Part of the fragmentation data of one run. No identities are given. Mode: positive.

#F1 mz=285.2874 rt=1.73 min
  103.0750|93
  104.0780|47
  107.0890|33
  109.1005|37
  111.0739|35
  117.0888|55
  123.1232|35
  131.1067|68
  135.1169|78
  139.1077|100
  149.1317|42
  154.1253|35
  157.1184|38
  159.1380|67
  161.1466|45
  163.1491|88
  171.0961|40
  173.1535|37
  177.1625|58
  185.0803|55
  187.1668|90
  195.1759|55
  201.1813|77
  206.2014|38
  209.1870|38
  215.2011|48
  219.2141|37
  229.2142|63
  230.2157|37
  240.2288|37
  241.2128|35
  243.2350|37
  246.0725|35
  247.2391|40
  248.2380|48
  249.1038|40

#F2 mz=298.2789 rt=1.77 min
  123.1166|5
  149.1264|5
  239.2338|8
  240.2429|4
  257.2458|100
  258.2506|11
  275.2538|13

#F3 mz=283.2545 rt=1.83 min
  95.0856|62
  97.1010|100
  101.0971|36
  103.0753|79
  107.0854|33
  111.0813|64
  115.0759|39
  117.0888|100
  121.0990|52
  123.1188|38
  125.0211|43
  125.0942|67
  125.1291|38
  127.1463|41
  131.1074|36
  134.0574|41
  139.1115|56
  145.1186|69
  153.1265|57
  154.1303|39
  157.1214|33
  163.1491|59
  171.1450|36
  173.1510|59
  177.1614|61
  187.1444|34
  187.1678|54
  191.1657|36
  195.1731|46
  204.9842|43
  215.1962|33
  223.0864|33
  229.2144|39
  247.2421|77
  259.1310|36
  265.2473|34

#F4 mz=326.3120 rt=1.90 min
  95.0855|7
  97.0995|9
  117.0896|6
  135.1137|6
  141.1584|5
  145.1227|5
  157.1289|4
  163.1466|8
  171.0968|6
  187.1755|4
  194.9455|4
  247.2381|6
  249.2574|5
  250.2575|5
  265.2531|5
  266.2588|4
  267.2672|18
  268.2699|6
  285.2773|100
  286.2819|22
  303.2908|25
  304.2881|8

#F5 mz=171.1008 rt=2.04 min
  93.0367|3
  95.0882|3
  109.0289|2
  109.1059|3
  110.0028|3
  111.0084|6
  123.0806|5
  125.0589|4
  126.0295|4
  127.0679|3
  130.0032|3
  135.0768|3
  141.0531|11
  141.0866|3
  143.1067|3
  145.8357|3
  147.0483|3
  148.9736|3
  151.0458|3
  151.0702|3
  152.0395|3
  154.0316|3
  169.0472|9
  169.0869|3
  171.0980|100

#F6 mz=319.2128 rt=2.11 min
  111.0856|8
  139.0371|7
  155.0723|8
  167.0706|7
  171.0985|100
  172.1027|14
  183.9840|7
  194.0560|8
  197.0583|7
  197.0836|7
  197.1950|11
  203.0562|8
  217.0641|7
  233.1241|8
  251.0943|7
  277.0722|5
  317.1340|5

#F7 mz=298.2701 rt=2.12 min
  95.0870|9
  109.0989|6
  113.1339|7
  118.0844|6
  123.1101|7
  125.0924|7
  131.1090|6
  135.0769|6
  139.1133|7
  143.9667|7
  153.1644|8
  159.1354|8
  161.0584|6
  167.1374|5
  173.0909|7
  178.1680|9
  181.0456|7
  187.1721|7
  188.0759|7
  219.2018|7
  223.0480|7
  232.0598|8
  233.1210|6
  239.2380|21
  246.1663|7
  248.9880|6
  255.0477|6
  257.2463|100
  258.2534|10
  275.2575|32
  276.2614|14

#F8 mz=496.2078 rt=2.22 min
  95.0146|7
  97.0266|6
  115.0384|6
  125.0661|7
  133.0497|17
  137.0597|7
  139.0390|6
  150.0805|7
  153.0540|19
  154.0614|10
  163.0617|8
  176.0434|6
  177.0869|6
  179.0289|6
  181.0509|7
  185.0795|100
  186.0852|25
  187.0575|6
  194.0544|9
  195.9741|7
  209.0812|26
  227.0892|17
  251.0895|9
  251.1224|6
  263.0912|6
  267.1171|7
  281.0995|15
  282.1077|11
  283.1001|7
  293.0997|8
  299.1109|13
  309.1617|6
  317.1191|9
  347.1337|21
  348.1301|9
  485.1487|6

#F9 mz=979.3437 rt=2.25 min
  169.0473|7
  185.0786|11
  272.1008|7
  281.0443|11
  317.0836|7
  317.1106|6
  347.1364|14
  351.0605|7
  369.1343|9
  399.1922|7
  411.1455|8
  496.2002|13
  501.1580|100
  502.1608|37
  503.1607|22
  777.6316|7
  906.1624|8
  922.0131|5

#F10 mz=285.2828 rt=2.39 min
  95.0879|22
  98.1032|15
  101.0613|14
  103.0755|46
  109.0968|23
  117.0877|48
  121.1006|54
  129.0930|22
  131.0840|15
  135.1172|28
  141.0971|15
  143.1068|13
  145.1236|21
  149.0926|15
  153.1250|15
  159.1352|21
  167.0758|13
  167.1092|15
  171.0178|15
  178.0593|13
  184.1027|13
  187.1686|23
  195.1077|13
  195.1765|13
  201.1869|15
  215.1917|22
  219.1488|15
  229.2127|22
  233.2092|20
  237.1851|14
  257.2497|15
  259.0705|15
  261.0198|14
  265.2494|16
  283.1141|25
  283.1493|100

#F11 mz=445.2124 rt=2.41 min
  93.0693|5
  111.0451|10
  121.0627|5
  121.0977|4
  125.0968|5
  128.0447|5
  133.0626|5
  142.0737|4
  155.0895|5
  159.0838|8
  167.1055|5
  173.0987|5
  175.0714|5
  175.1424|5
  176.0777|5
  181.0482|5
  187.0928|5
  191.1364|8
  193.0816|9
  196.0854|5
  203.9410|5
  211.1095|6
  215.1358|5
  217.1210|5
  230.1243|6
  235.1318|5
  247.1303|28
  248.1400|6
  265.1432|100
  266.1455|21
  298.9695|5
  307.1095|5
  317.2505|5
  318.0939|5
  361.0997|5
  368.0923|5

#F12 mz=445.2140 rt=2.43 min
  119.0857|6
  123.0808|6
  129.0653|5
  131.0861|8
  147.0800|6
  148.0819|8
  155.1019|6
  158.0698|6
  159.0797|6
  161.0944|5
  170.9786|7
  171.1138|7
  172.0870|6
  181.0615|6
  186.1050|7
  201.1257|6
  207.0961|6
  217.1252|6
  218.1168|6
  225.1580|7
  229.1252|6
  236.1388|7
  247.1294|53
  248.1392|6
  265.1418|100
  266.1448|16
  283.1666|6
  297.1639|6
  301.0994|6
  303.1122|6

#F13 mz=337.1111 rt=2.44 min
  119.0499|79
  166.9909|83
  169.0809|88
  193.0846|100
  245.1067|79
  256.0424|96
  257.2431|88
  264.1284|79
  282.1418|88
  312.1891|96

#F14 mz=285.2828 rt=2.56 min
  101.0583|19
  103.0761|59
  107.0474|14
  111.1162|11
  115.0792|12
  118.0974|10
  121.0993|11
  123.1181|12
  125.0966|52
  125.1301|10
  127.0725|15
  131.1052|29
  138.9609|11
  139.1110|29
  149.1329|14
  153.1274|17
  159.1364|17
  163.1449|22
  167.0696|11
  169.0501|11
  169.0759|10
  179.0688|11
  185.0860|11
  192.1825|11
  193.1290|12
  195.1717|15
  201.1832|18
  215.1957|11
  227.2056|14
  229.2156|27
  233.2088|10
  265.1402|15
  265.2529|25
  269.1281|12
  283.1162|18
  283.1502|100

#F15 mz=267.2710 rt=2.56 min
  95.0851|42
  109.1082|16
  111.1117|12
  115.0537|59
  116.0624|47
  121.0453|18
  127.0479|17
  128.0618|18
  138.0320|16
  141.0664|19
  160.0458|18
  161.0913|16
  163.0985|16
  177.1664|21
  182.0395|18
  186.0284|19
  187.0820|20
  188.0432|16
  188.9877|16
  193.1456|25
  205.0158|20
  205.0841|22
  207.0562|16
  207.0963|50
  219.0488|16
  222.1612|16
  229.2162|15
  231.0676|19
  231.1053|29
  233.0877|16
  249.1107|100
  251.1227|20
  252.1414|21
  265.1064|19
  265.1416|44

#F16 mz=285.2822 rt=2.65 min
  95.0853|24
  96.0776|28
  101.0632|32
  103.0737|76
  115.0557|30
  117.0908|46
  121.0299|28
  121.1003|26
  122.1040|27
  125.0963|100
  129.0388|26
  129.0681|28
  131.1060|43
  135.0814|29
  137.1295|50
  143.1038|30
  145.0948|27
  152.9577|26
  153.0892|24
  155.0623|28
  163.0705|24
  163.1478|26
  165.1300|29
  173.1557|67
  177.1605|38
  187.1665|29
  196.1077|28
  200.0811|26
  213.1113|38
  219.1928|30
  231.1007|27
  247.2407|38
  251.1257|40
  261.2478|26
  283.1212|26
  283.1488|93

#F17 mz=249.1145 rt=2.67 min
  107.0823|55
  108.0865|48
  111.0834|48
  115.0578|75
  118.0778|57
  123.1122|52
  127.0500|68
  128.0638|57
  129.0652|50
  131.0861|45
  132.0569|55
  141.0686|84
  143.1052|93
  144.0644|93
  145.0647|48
  146.0734|50
  151.0702|50
  155.0560|86
  158.9559|66
  159.0771|82
  159.1013|48
  161.0905|100
  167.0711|61
  169.0757|55
  173.0568|93
  175.0765|59
  178.0618|50
  187.0746|77
  188.0703|82
  189.0947|91
  199.0739|48
  214.1010|50
  217.1384|50
  218.0962|48
  219.1015|48
  232.1475|73

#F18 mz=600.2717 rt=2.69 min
  159.0827|7
  187.0747|5
  189.0890|12
  204.0712|5
  205.0863|9
  231.0987|6
  233.1117|4
  249.1103|100
  250.1125|17
  251.1211|13
  267.1199|43
  268.1241|7
  283.1477|6
  417.1512|4

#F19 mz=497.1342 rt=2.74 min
  94.8693|7
  97.0270|7
  108.0184|8
  110.0362|7
  125.0390|9
  125.0598|7
  140.0427|7
  146.0639|8
  151.0409|11
  155.0673|11
  171.0281|7
  173.0595|6
  179.1113|6
  181.0482|100
  182.0513|6
  182.1011|8
  195.0900|6
  199.0595|11
  215.0651|7
  238.0891|8
  241.1636|7
  251.1265|8
  252.1066|6
  258.0761|6
  267.1193|7
  267.1532|10
  283.1466|7
  297.1458|12
  301.1150|6
  316.1431|7
  325.0906|12
  343.1030|28
  344.1030|7
  361.0808|8
  418.6779|9
  468.2849|7

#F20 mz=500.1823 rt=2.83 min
  97.0309|9
  109.0996|4
  119.0477|6
  121.1000|4
  123.0426|6
  138.0319|9
  138.0623|4
  140.0419|9
  142.0479|4
  147.0410|5
  151.0485|5
  153.0565|5
  157.0815|5
  167.0690|7
  169.0447|4
  181.0484|100
  182.0524|17
  188.0757|5
  195.0649|4
  199.0596|23
  237.0277|5
  239.1239|5
  255.0857|5
  261.0999|4
  267.1646|4
  284.0619|4
  311.1081|4
  325.0870|7
  343.0974|25
  344.1039|12
  348.1089|9
  366.0542|4
  371.1193|4
  425.1299|4
  449.1750|4
  497.2834|5

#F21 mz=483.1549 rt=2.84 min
  110.0382|6
  111.0436|7
  123.0417|7
  125.0211|7
  125.0567|12
  131.0452|8
  140.0493|6
  141.1111|6
  151.0387|8
  153.0543|13
  171.0630|6
  181.0483|100
  182.0523|21
  184.0405|8
  197.1139|6
  199.0581|10
  203.0674|13
  207.0503|6
  207.0691|6
  224.0794|6
  231.0627|21
  241.0666|10
  249.0802|7
  255.0634|6
  267.1564|13
  283.0794|9
  285.2838|8
  298.1346|6
  313.0899|6
  320.0967|6
  343.0976|9
  344.0995|6
  407.1967|6
  421.1593|6
  433.1569|9
  481.2152|6

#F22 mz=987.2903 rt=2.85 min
  162.0236|8
  181.0455|15
  209.1065|9
  221.0540|10
  285.1049|7
  330.1375|11
  341.0673|8
  344.1048|6
  375.1479|9
  411.1413|7
  473.1935|9
  484.1568|6
  484.2423|9
  485.1965|9
  489.1381|5
  490.2546|7
  491.1744|5
  502.1321|8
  505.1334|100
  505.2063|21
  506.1306|5
  507.1377|8
  519.1567|9
  533.1562|17
  599.2047|9
  655.1803|7
  728.1586|7

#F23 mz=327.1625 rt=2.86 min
  103.0518|7
  107.0723|9
  115.0557|6
  119.0846|9
  122.0338|17
  123.1156|6
  128.0605|6
  136.0560|8
  137.0581|25
  137.1344|6
  138.0600|7
  143.0925|8
  163.0761|9
  165.0903|7
  165.1641|6
  166.0827|6
  175.1503|6
  181.0803|7
  192.1851|6
  199.1317|7
  209.1146|6
  211.0950|6
  223.1399|6
  234.0751|6
  238.2609|7
  256.1029|6
  264.1091|6
  266.2600|7
  267.2651|13
  275.1956|11
  285.2773|100
  286.2812|22
  303.2897|10
  305.2831|6
  307.2280|6
  325.1962|11

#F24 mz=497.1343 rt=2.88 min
  90.9411|6
  111.0416|5
  125.0168|5
  137.0574|5
  138.0297|10
  140.0474|9
  141.0475|5
  153.0534|6
  163.9833|5
  167.1040|6
  169.0500|8
  171.0619|5
  181.0483|100
  182.0504|8
  183.0635|6
  199.0625|14
  239.1210|5
  251.1152|6
  265.0632|5
  267.1518|7
  268.1504|5
  271.1081|6
  287.0926|5
  304.0893|5
  325.0923|10
  326.0986|8
  337.1001|19
  338.1109|8
  343.0991|16
  343.1452|5
  344.1071|10
  347.1046|5
  396.1830|5
  417.1011|5
  423.2507|5
  481.1414|5

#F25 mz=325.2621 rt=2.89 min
  97.0623|8
  101.0977|8
  105.0328|8
  107.0494|9
  107.0707|30
  108.0721|7
  109.1059|8
  121.0605|9
  123.1101|8
  125.0212|8
  127.0366|8
  137.0558|18
  153.1618|7
  163.0705|13
  163.1304|62
  164.1324|11
  165.1385|7
  182.1095|10
  184.1053|9
  188.1849|9
  189.0887|8
  204.0943|7
  219.0942|8
  225.0984|9
  263.0923|7
  267.1355|10
  267.2677|14
  269.1833|7
  285.1064|11
  285.2783|100
  286.2818|11
  289.1375|8
  293.1200|8
  295.1315|10
  303.2882|29
  323.1460|19

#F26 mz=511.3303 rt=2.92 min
  181.0496|12
  185.0848|4
  193.0874|4
  197.0751|4
  198.0838|4
  199.0555|5
  216.0517|4
  217.0845|5
  219.1104|5
  247.0998|4
  249.1416|4
  267.1560|100
  268.1583|19
  271.0916|4

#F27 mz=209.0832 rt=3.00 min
  91.0530|9
  99.0428|14
  103.0476|9
  105.0302|11
  121.0650|15
  121.1014|8
  123.0409|8
  123.0764|8
  127.1061|9
  129.0636|8
  130.0389|8
  131.0489|20
  133.0979|13
  134.1035|9
  135.0761|12
  138.0974|16
  145.0252|36
  149.0591|23
  149.1328|16
  151.1143|10
  152.0640|8
  153.0517|20
  159.0455|17
  160.0510|8
  162.1224|8
  167.0698|15
  176.0461|10
  177.0530|74
  177.0922|8
  178.0576|50
  181.0849|32
  191.0689|46
  192.0714|14
  194.0528|16
  207.0652|12
  209.0797|100

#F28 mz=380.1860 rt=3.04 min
  105.0369|8
  121.0629|14
  127.0770|7
  141.0947|7
  145.1092|8
  149.0571|28
  150.0651|13
  151.0671|11
  163.0706|7
  164.0062|7
  171.0982|6
  180.0705|7
  185.1148|10
  186.0826|9
  187.0194|7
  189.1123|9
  190.1145|8
  209.1354|9
  211.0951|7
  213.1075|7
  242.0629|9
  248.1377|100
  249.1413|30
  250.1429|13
  251.0873|5
  275.0143|8
  281.0562|5
  285.0347|7
  287.1263|7
  310.0852|8
  324.1505|8
  328.0891|7
  361.1338|7
  378.2121|7

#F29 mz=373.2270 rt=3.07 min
  91.0549|4
  95.0839|6
  99.0408|4
  107.0889|4
  109.1001|20
  119.0856|11
  133.0995|19
  135.1169|11
  137.0947|10
  149.1305|5
  171.1003|8
  175.1466|10
  176.1450|6
  179.0648|9
  185.1146|45
  191.1427|12
  192.1412|7
  193.1573|51
  194.1597|8
  209.1515|6
  211.1686|100
  211.2569|4
  212.1723|13
  213.1749|7

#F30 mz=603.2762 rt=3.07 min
  120.0630|4
  131.0521|5
  148.0868|5
  163.1146|4
  173.0465|4
  181.0911|4
  189.0392|5
  190.0660|4
  195.0067|5
  201.0384|4
  209.0460|25
  210.0478|8
  211.0941|8
  211.1731|5
  227.0577|41
  228.0606|5
  245.0683|42
  245.1411|6
  246.0736|4
  256.0870|4
  263.0787|21
  263.1311|4
  332.1493|5
  347.1935|6
  349.1559|5
  353.1797|5
  379.1210|5
  393.1921|5
  411.1872|4
  414.1706|4
  415.1613|100
  416.1656|22
  417.1650|7
  433.1699|7
  444.1876|5
  600.3856|5

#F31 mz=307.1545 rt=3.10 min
  93.0731|26
  95.0514|17
  122.1084|19
  141.0616|22
  145.0493|17
  161.0963|19
  177.0922|17
  181.0482|18
  187.1091|23
  196.0409|22
  206.1188|23
  223.0420|20
  231.1490|17
  239.0625|22
  241.1296|26
  250.1484|12
  252.2139|20
  255.1620|23
  269.0594|18
  289.1408|42
  305.1322|100

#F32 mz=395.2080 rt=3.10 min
  107.0433|9
  137.0573|8
  151.0361|9
  159.0688|8
  167.0654|8
  185.1102|14
  188.0158|9
  189.1297|10
  191.0760|10
  193.1372|8
  205.0584|9
  217.1549|8
  221.1251|8
  222.1196|8
  233.0785|8
  249.1511|7
  259.1728|10
  289.1511|8
  291.2102|8
  312.1717|9
  329.1775|9
  349.2005|6
  372.0853|8
  373.1983|10
  384.2208|9
  392.2671|8
  393.0962|9
  393.1852|15
  395.2050|100

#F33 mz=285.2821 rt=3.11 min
  100.0474|28
  103.0748|98
  109.0665|30
  109.1007|29
  111.1193|56
  117.0902|61
  123.1145|39
  125.0935|51
  131.1044|87
  135.1170|33
  139.1092|61
  147.0796|30
  149.1289|59
  153.1284|29
  163.1467|30
  165.1620|29
  173.1534|43
  181.1553|48
  184.1080|29
  187.1676|38
  191.0732|32
  191.1788|37
  192.1824|28
  195.1747|41
  209.1900|51
  219.1428|30
  226.1138|34
  229.1223|39
  229.2144|49
  234.0751|29
  247.2265|29
  248.2404|44
  251.1281|35
  268.1243|33
  279.0480|32
  283.1478|100

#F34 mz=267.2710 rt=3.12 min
  97.0623|11
  99.0428|11
  102.0429|13
  105.0722|10
  110.1029|10
  123.1167|11
  125.0590|10
  127.0769|11
  127.1105|11
  127.1487|13
  131.0611|13
  134.0690|12
  141.0876|11
  146.0351|12
  159.1164|12
  163.1111|13
  171.1113|12
  173.0582|19
  181.0429|12
  182.1226|10
  190.0769|10
  191.1039|15
  197.1157|11
  203.1411|14
  205.0907|16
  209.1190|43
  210.1170|21
  221.0778|10
  223.1667|11
  230.1496|12
  231.1369|15
  232.0386|11
  247.2232|18
  249.1474|49
  249.2641|10
  265.1400|100

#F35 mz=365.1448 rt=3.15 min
  95.0825|50
  96.0543|55
  137.0584|83
  149.0683|53
  151.0679|55
  193.1179|48
  196.0159|62
  196.1189|50
  221.0542|53
  231.1310|58
  276.2058|55
  309.1611|45
  339.0035|53
  353.1199|48
  363.1760|100
  363.2175|72

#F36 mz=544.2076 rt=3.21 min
  127.0410|8
  138.0285|16
  140.0450|8
  153.0526|12
  154.0686|8
  155.0714|9
  165.0950|7
  172.1243|7
  181.0479|100
  185.0789|16
  199.0576|25
  200.0641|8
  204.0289|7
  227.0974|8
  229.9414|8
  233.0771|8
  234.0841|8
  234.9610|8
  267.0509|8
  276.0999|8
  289.1002|9
  327.1640|7
  335.0540|9
  335.1857|16
  336.1593|10
  337.1018|38
  341.1701|9
  343.1013|23
  344.1043|10
  396.1194|7
  434.1422|8
  439.2692|8
  447.1589|8
  498.4969|8
  498.9917|8
  542.3196|9

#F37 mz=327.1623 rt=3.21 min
  95.0872|9
  103.0515|14
  115.0961|10
  122.0370|10
  123.1217|10
  131.0497|11
  133.0637|9
  135.0803|9
  137.0585|31
  137.1294|9
  138.0669|10
  153.0915|9
  163.0739|35
  181.0465|15
  181.0883|9
  185.1290|9
  188.1111|9
  191.1831|9
  192.1299|9
  209.1094|10
  209.1985|10
  215.2011|12
  225.1073|12
  228.0941|9
  235.1347|9
  257.1123|9
  267.1405|9
  267.2577|12
  285.2768|100
  286.2863|22
  295.1326|14
  296.1323|10
  303.2840|12
  304.2856|14
  325.1210|15
  325.2018|36

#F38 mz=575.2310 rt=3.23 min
  107.0473|7
  137.0540|7
  181.0455|10
  211.0938|11
  212.0957|7
  219.1458|6
  233.0269|6
  233.0776|14
  234.1329|7
  253.1430|6
  267.0575|8
  267.1517|7
  289.1713|6
  311.1321|7
  311.7222|7
  313.0822|7
  327.1616|14
  333.1319|6
  339.1205|7
  357.0610|10
  363.0327|7
  365.1352|100
  365.9326|6
  366.1376|24
  366.1955|6
  367.1371|6
  368.1418|6
  383.0214|6
  470.1583|7
  470.2833|9

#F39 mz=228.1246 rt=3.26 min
  105.0330|27
  106.0373|4
  149.0588|100
  150.0625|13

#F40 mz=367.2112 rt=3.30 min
  97.9890|8
  105.0695|7
  121.0649|20
  131.0816|7
  132.0348|7
  132.0553|7
  141.0663|7
  143.0829|8
  147.0362|8
  161.0962|7
  167.0665|8
  179.0846|7
  181.0428|7
  181.0802|7
  185.0750|7
  185.1101|8
  195.0978|12
  197.1167|7
  205.0782|7
  223.1043|7
  249.1478|8
  251.1242|13
  252.1254|21
  275.0866|8
  307.1477|7
  307.1860|7
  309.0146|8
  309.1697|16
  311.1907|8
  330.0797|8
  333.1607|8
  347.1673|7
  350.2108|10
  365.1345|100
  365.1894|47
  367.2073|96

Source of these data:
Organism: Homo sapiens
Instrument: maXis
Material: skin swab
Project: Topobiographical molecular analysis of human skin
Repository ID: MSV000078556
